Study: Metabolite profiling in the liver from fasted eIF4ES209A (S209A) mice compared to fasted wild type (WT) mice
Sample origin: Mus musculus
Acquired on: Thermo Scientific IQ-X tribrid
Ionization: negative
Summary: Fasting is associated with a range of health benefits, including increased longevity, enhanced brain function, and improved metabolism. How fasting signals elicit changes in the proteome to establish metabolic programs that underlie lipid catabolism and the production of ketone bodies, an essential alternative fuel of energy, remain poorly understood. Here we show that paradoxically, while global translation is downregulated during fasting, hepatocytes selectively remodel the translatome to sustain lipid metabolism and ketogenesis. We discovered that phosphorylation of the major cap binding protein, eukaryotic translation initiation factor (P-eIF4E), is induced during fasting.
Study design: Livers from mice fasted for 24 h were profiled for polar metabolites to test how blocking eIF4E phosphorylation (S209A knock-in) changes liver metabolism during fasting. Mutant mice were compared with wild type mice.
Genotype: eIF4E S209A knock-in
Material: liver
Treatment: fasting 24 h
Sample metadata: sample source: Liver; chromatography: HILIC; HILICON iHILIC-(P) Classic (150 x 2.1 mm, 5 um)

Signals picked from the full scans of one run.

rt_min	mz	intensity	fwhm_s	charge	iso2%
4.51	264.074	1.4e4	8	-	-
4.53	254.698	1.2e5	31	3	-
4.53	339.123	8.0e4	9	1	-
4.53	501.665	5.1e4	20	2	-
4.53	82.030	4.4e4	12	-	-
4.53	372.105	4.3e4	9	-	-
4.53	150.017	3.8e4	9	-	-
4.53	196.029	3.5e4	9	-	-
4.53	227.961	2.3e4	9	-	-
4.53	257.078	1.6e4	6	-	-
4.53	513.161	1.6e4	17	-	-
4.53	356.114	1.5e4	6	-	-
4.53	226.083	1.4e4	9	-	-
4.53	525.161	1.1e4	22	-	-
4.53	215.104	9.9e3	26	-	-
4.56	126.020	1.1e5	9	-	-
4.56	236.078	4.3e4	11	-	-
4.56	166.018	2.6e4	16	-	-
4.56	393.085	2.2e4	9	-	-
4.56	302.052	2.0e4	11	-	-
4.56	253.093	1.9e4	8	-	-
4.56	176.057	1.8e4	9	-	-
4.56	501.159	1.3e4	17	-	-
4.56	135.066	1.3e4	9	-	-
4.56	216.052	1.3e4	8	-	-
4.56	267.074	1.2e4	9	-	-
4.58	101.024	1.5e5	19	1	-
4.58	220.029	1.3e5	9	1	-
4.58	161.046	1.1e5	12	1	-
4.58	513.665	1.0e5	19	2	-
4.58	349.162	8.3e4	9	1	-
4.58	182.013	6.5e4	8	-	-
4.58	113.025	6.1e4	12	-	-
4.58	219.021	5.8e4	9	-	-
4.58	253.050	4.6e4	8	-	-
4.58	317.126	4.0e4	11	1	-
4.58	170.997	3.4e4	29	-	-
4.58	344.036	3.2e4	28	2	-
4.58	218.013	3.1e4	9	-	-
4.58	478.187	2.3e4	11	-	-
4.58	229.049	2.3e4	8	-	-
4.58	282.099	1.8e4	51	-	-
4.58	159.030	1.6e4	16	-	-
4.58	193.082	1.0e4	8	-	-
4.61	176.002	6.4e4	8	-	-
4.61	230.115	6.0e4	8	-	-
4.61	132.868	2.8e4	12	-	-
4.61	236.024	2.0e4	8	-	-
4.61	499.650	2.0e4	16	2	-
4.61	346.133	1.8e4	14	-	-
4.61	134.865	1.6e4	14	-	-
4.61	512.657	1.4e4	20	-	-
4.61	140.986	1.4e4	26	-	-
4.61	144.067	1.4e4	16	-	-
4.61	192.991	1.3e4	9	-	-
4.61	248.035	1.3e4	11	-	-
4.61	153.031	1.1e4	17	-	-
4.61	137.025	1.1e4	11	-	-
4.61	332.081	1.0e4	8	-	-
4.64	98.025	9.7e4	45	1	-
4.64	322.115	5.1e4	11	1	-
4.64	500.657	2.8e4	19	-	-
4.64	306.102	1.8e4	13	-	-
4.64	173.082	1.6e4	16	-	-
4.64	105.936	1.5e4	26	-	-
4.66	243.124	1.4e5	11	1	-
4.66	127.897	1.7e4	25	-	-
4.66	154.062	1.6e4	12	-	-
4.66	224.093	1.4e4	13	-	-
4.66	121.058	1.2e4	11	-	-
4.66	183.103	1.2e4	16	-	-
4.66	199.073	9.9e3	8	-	-
4.69	123.902	1.1e5	26	-	-
4.69	213.113	5.9e4	13	1	-
4.69	130.051	4.3e4	14	-	-
4.69	487.650	1.9e4	16	2	-
4.69	212.835	1.8e4	25	-	-
4.69	167.035	1.1e4	8	-	-
4.71	160.062	1.7e5	9	1	-
4.71	173.057	1.2e5	13	1	-
4.71	91.030	9.7e4	19	1	22
4.71	112.986	9.0e4	74	-	-
4.71	238.076	3.0e4	14	-	-
4.71	308.126	2.6e4	9	-	-
4.71	214.833	2.0e4	25	-	-
4.71	174.017	1.9e4	8	-	-
4.71	95.025	1.7e4	45	-	-
4.71	976.305	1.4e4	11	-	-
4.71	464.150	1.1e4	11	-	-
4.71	404.150	1.1e4	22	-	-
4.71	142.087	1.0e4	11	-	-
4.71	123.045	1.0e4	76	-	-
4.71	288.966	9.8e3	6	-	-
4.74	93.001	1.2e5	29	-	-
4.74	74.025	1.0e5	16	-	-
4.74	116.035	9.5e4	9	-	-
4.74	179.056	7.9e4	14	1	-
4.74	125.900	4.9e4	23	-	-
4.74	100.986	3.5e4	42	-	-
4.74	208.073	2.5e4	9	-	-
4.74	486.642	2.0e4	13	2	-
4.74	346.056	1.9e4	69	-	-
4.74	170.082	1.6e4	22	-	-
4.74	104.035	1.6e4	9	-	-
4.74	377.142	1.5e4	16	-	-
4.74	206.047	1.5e4	26	-	-
4.74	974.290	1.4e4	9	1	-
4.74	485.634	1.3e4	16	2	-
4.74	230.104	1.3e4	9	-	-
4.74	209.024	1.2e4	6	-	-
4.74	84.046	1.1e4	16	-	-
4.77	244.094	3.0e4	9	-	-
4.77	415.184	1.6e4	9	-	-
4.77	162.042	1.3e4	8	-	-
4.77	226.084	1.2e4	8	-	-
4.77	93.019	1.2e4	48	-	-
4.77	382.551	1.2e4	26	-	-
4.77	225.055	1.1e4	14	-	-
4.77	338.103	1.0e4	6	-	-
4.79	294.077	3.8e4	9	-	-
4.79	187.062	2.1e4	19	-	-
4.79	131.071	1.1e4	12	-	-
4.79	232.119	1.0e4	8	-	-
4.82	219.099	4.2e4	16	-	-
4.82	139.051	1.9e4	11	-	-
4.85	320.092	3.2e4	11	-	-
4.87	169.062	1.1e5	9	1	-
4.87	148.039	8.3e4	12	-	-
4.87	78.959	7.3e4	23	-	-
4.87	145.062	7.2e4	9	1	-
4.87	127.051	7.0e4	9	-	-
4.87	549.117	6.2e4	8	1	-
4.87	100.053	5.6e4	14	-	-
4.87	217.120	3.7e4	11	-	-
4.87	125.072	3.7e4	9	-	-
4.87	209.055	3.2e4	11	-	-
4.87	398.161	2.5e4	9	-	-
4.87	360.203	2.2e4	11	-	-
4.87	143.083	1.9e4	9	-	-
4.87	217.108	1.9e4	12	-	-
4.87	188.070	1.7e4	9	-	-
4.87	179.039	1.7e4	14	-	-
4.87	323.100	1.6e4	12	-	-
4.87	737.168	1.3e4	11	-	-
4.87	372.100	1.1e4	15	-	-
4.90	300.040	6.4e4	11	-	-
4.90	379.071	3.6e4	12	-	-
4.90	568.177	3.2e4	14	1	-
4.90	457.015	3.1e4	11	1	-
4.90	102.020	2.5e4	9	-	-
4.90	483.088	2.2e4	9	-	-
4.90	435.067	1.9e4	14	-	-
4.90	89.272	1.8e4	14	-	-
4.90	228.004	1.8e4	11	-	-
4.90	547.101	1.5e4	8	-	-
4.90	89.274	1.5e4	14	-	-
4.90	202.033	1.3e4	17	-	-
4.90	567.151	1.2e4	8	-	-
4.90	286.998	1.2e4	9	-	-
4.90	182.119	1.0e4	15	-	-
4.92	115.004	3.7e4	22	-	-
4.92	258.135	1.8e4	19	-	-
4.92	96.020	1.4e4	11	-	-
4.92	355.074	1.1e4	17	-	-
4.95	130.090	1.1e5	9	1	29
4.95	130.081	4.4e4	12	-	-
4.95	130.095	2.5e4	9	-	-
4.95	112.015	2.0e4	12	-	-
4.95	171.053	1.9e4	12	-	-
4.95	373.102	1.6e4	9	-	-
4.97	543.119	1.0e5	8	1	-
4.97	266.999	1.0e5	8	-	-
4.97	268.997	9.7e4	8	-	-
4.97	189.004	6.3e4	6	-	-
4.97	311.698	3.7e4	8	-	-
4.97	313.696	3.4e4	8	-	-
4.97	158.082	2.5e4	11	-	-
4.97	161.009	2.5e4	9	-	-
4.97	324.987	1.7e4	8	-	-
4.97	310.097	1.7e4	12	-	-
4.97	315.694	1.6e4	6	-	-
4.97	375.034	1.4e4	6	-	-
4.97	139.034	1.2e4	11	-	-
5.00	220.767	1.1e5	8	-	-
5.00	226.761	4.5e4	8	-	-
5.00	180.842	3.4e4	8	-	-
5.00	178.844	3.2e4	8	-	-
5.00	257.089	3.2e4	11	-	-
5.00	322.989	2.0e4	6	-	-
5.00	292.005	1.1e4	6	-	-
5.00	221.067	1.0e4	12	-	-
5.02	169.850	1.2e5	15	-	-
5.02	130.092	9.4e4	9	-	-
5.02	167.852	8.2e4	15	-	-
5.02	377.049	6.8e4	6	-	-
5.02	252.936	6.4e4	8	-	-
5.02	254.933	5.7e4	8	-	-
5.02	185.030	3.7e4	8	-	-
5.02	171.848	3.3e4	15	-	-
5.02	396.110	2.9e4	8	-	-
